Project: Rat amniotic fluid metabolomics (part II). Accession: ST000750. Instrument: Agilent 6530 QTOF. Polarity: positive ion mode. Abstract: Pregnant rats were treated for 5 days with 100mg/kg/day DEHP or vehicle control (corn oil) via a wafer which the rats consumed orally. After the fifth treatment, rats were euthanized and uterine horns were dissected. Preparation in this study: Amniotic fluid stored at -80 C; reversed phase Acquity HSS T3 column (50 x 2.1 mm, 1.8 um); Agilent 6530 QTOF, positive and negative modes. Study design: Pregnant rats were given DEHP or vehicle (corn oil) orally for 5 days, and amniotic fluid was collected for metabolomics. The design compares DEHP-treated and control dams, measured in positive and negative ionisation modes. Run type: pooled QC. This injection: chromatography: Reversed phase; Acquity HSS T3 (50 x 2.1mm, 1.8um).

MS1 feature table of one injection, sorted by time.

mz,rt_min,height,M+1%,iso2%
764.525,24.26,4.6e3,51,-
789.542,24.26,4.0e3,57,104
797.528,24.26,2.4e3,-,-
788.538,24.26,3.5e3,67,-
797.516,24.26,2.2e3,69,-
835.504,24.26,2.0e3,-,-
896.538,24.27,5.7e3,56,-
423.761,24.27,4.3e3,44,-
890.520,24.27,3.1e3,54,-
888.506,24.27,2.5e3,-,-
908.487,24.27,2.5e3,73,66
825.538,24.27,2.2e3,69,-
431.748,24.27,2.0e3,78,-
214.983,24.27,1.9e3,-,-
887.511,24.28,2.6e3,-,-
229.943,24.28,2.0e3,-,-
739.575,24.29,1.1e4,-,-
367.336,24.29,6.5e3,36,-
378.273,24.29,5.3e3,47,-
365.320,24.29,2.3e3,-,-
369.348,24.29,2.2e3,-,-
290.931,24.29,2.1e3,-,-
809.574,24.29,2.1e3,-,-
128.977,24.29,2.0e3,-,-
717.591,24.30,4.7e3,57,-
817.548,24.31,2.3e3,51,-
779.537,24.31,3.4e3,80,-
389.739,24.32,5.4e3,44,-
741.535,24.32,3.0e3,-,-
779.544,24.32,2.9e3,96,-
874.506,24.33,4.1e3,-,-
762.511,24.33,3.6e3,-,-
776.543,24.33,2.4e3,79,-
419.749,24.34,7.9e3,55,-
810.533,24.34,7.6e3,94,-
884.498,24.34,7.6e3,59,64
361.168,24.34,7.3e3,30,50
835.534,24.34,4.6e3,90,-
462.741,24.34,4.6e3,-,-
420.749,24.34,4.4e3,37,-
781.028,24.34,3.1e3,-,-
343.195,24.34,2.9e3,-,-
820.531,24.34,2.9e3,65,-
577.286,24.34,2.8e3,37,-
876.481,24.34,2.8e3,64,-
470.727,24.34,2.5e3,48,-
418.747,24.34,2.0e3,-,-
831.020,24.34,1.9e3,81,-
475.741,24.35,5.8e3,24,-
856.509,24.35,3.9e3,75,58
412.760,24.35,3.6e3,50,-
867.017,24.35,2.6e3,-,-
831.542,24.35,2.5e3,-,-
869.527,24.35,2.5e3,59,-
875.496,24.35,2.4e3,-,-
463.250,24.35,2.4e3,-,-
934.505,24.35,2.4e3,82,-
476.305,24.35,2.1e3,-,-
859.509,24.35,2.0e3,-,-
402.773,24.35,2.0e3,55,-
742.538,24.36,8.4e3,43,13
591.265,24.36,4.7e3,41,-
789.542,24.37,9.7e3,91,-
792.551,24.37,9.1e3,96,-
750.585,24.37,7.0e3,56,17
720.554,24.37,5.8e3,49,16
379.754,24.37,4.4e3,48,-
799.530,24.37,4.0e3,57,-
824.032,24.37,2.8e3,85,-
560.501,24.38,1.0e4,44,-
798.530,24.38,4.2e3,-,-
435.771,24.38,3.0e3,50,-
538.518,24.38,2.0e3,-,-
854.563,24.39,7.5e3,56,-
860.499,24.39,5.8e3,58,-
463.741,24.39,5.0e3,57,-
828.588,24.39,4.9e3,-,-
850.518,24.39,4.0e3,-,-
786.535,24.39,3.9e3,83,-
833.573,24.39,3.2e3,-,-
852.475,24.39,2.7e3,-,-
841.513,24.39,2.7e3,-,-
400.760,24.39,2.3e3,-,-
753.587,24.39,2.1e3,-,-
834.528,24.39,2.0e3,-,-
777.543,24.40,8.7e3,91,-
842.521,24.40,8.4e3,52,27
827.605,24.40,7.0e3,-,-
407.749,24.40,5.6e3,51,-
422.287,24.40,4.7e3,63,-
850.504,24.40,3.5e3,54,-
450.740,24.40,3.5e3,57,-
408.748,24.40,3.2e3,44,-
458.726,24.40,2.0e3,-,-
838.511,24.41,9.4e3,55,48
319.197,24.41,2.0e3,-,-
796.534,24.41,2.0e3,-,-
337.172,24.41,4.8e3,26,-
806.057,24.44,2.6e3,-,-
907.705,24.44,2.5e3,71,-
